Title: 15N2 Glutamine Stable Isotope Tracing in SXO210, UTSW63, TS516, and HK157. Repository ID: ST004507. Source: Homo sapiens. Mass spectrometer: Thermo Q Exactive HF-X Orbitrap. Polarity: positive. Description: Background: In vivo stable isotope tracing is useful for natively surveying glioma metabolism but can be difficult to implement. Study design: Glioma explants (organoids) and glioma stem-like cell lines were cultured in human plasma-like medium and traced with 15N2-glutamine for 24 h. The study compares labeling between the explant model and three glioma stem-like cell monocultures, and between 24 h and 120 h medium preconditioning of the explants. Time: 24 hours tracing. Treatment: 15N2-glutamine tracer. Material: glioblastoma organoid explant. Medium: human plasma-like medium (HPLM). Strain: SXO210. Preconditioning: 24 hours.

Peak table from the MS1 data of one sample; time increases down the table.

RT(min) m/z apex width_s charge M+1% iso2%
8.49 214.090 5.7e5 67 - - -
8.49 192.024 4.8e5 9 - - -
8.49 225.238 2.3e5 18 - - -
8.49 207.997 1.8e5 9 - - -
8.49 80.049 1.7e5 18 - - -
8.49 365.104 1.5e5 7 - - -
8.49 85.028 1.4e5 9 - - -
8.49 333.167 1.4e5 5 - - -
8.49 158.154 1.1e5 10 - - -
8.49 414.319 1.0e5 11 - - -
8.49 214.098 9.6e4 7 - - -
8.49 172.133 8.9e4 20 - - -
8.49 214.179 8.7e4 9 - - -
8.49 213.093 7.5e4 22 - - -
8.49 365.206 7.3e4 18 - - -
8.49 109.101 6.9e4 47 - - -
8.49 194.084 6.8e4 23 - - -
8.49 380.031 5.6e4 7 - - -
8.49 178.035 5.4e4 29 - - -
8.49 91.088 4.8e4 13 - - -
8.49 433.329 4.1e4 15 - - -
8.49 370.120 3.7e4 13 - - -
8.51 209.041 2.2e5 21 - - -
8.51 171.076 1.8e5 8 - - -
8.51 103.052 1.7e5 9 - - -
8.51 214.005 1.1e5 6 - - -
8.51 140.002 8.8e4 7 - - -
8.51 136.087 8.2e4 42 - - -
8.51 226.037 7.9e4 7 - - -
8.51 235.912 6.4e4 17 - - -
8.51 101.059 5.8e4 25 - - -
8.51 361.058 4.5e4 6 - - -
8.51 369.031 4.2e4 10 - - -
8.51 223.081 3.6e4 10 - - -
8.51 250.037 3.5e4 13 - - -
8.53 148.065 2.9e5 6 - - -
8.53 72.081 1.7e5 23 - - -
8.53 148.067 1.7e5 7 - - -
8.53 154.016 1.1e5 9 - - -
8.53 148.050 1.0e5 8 - - -
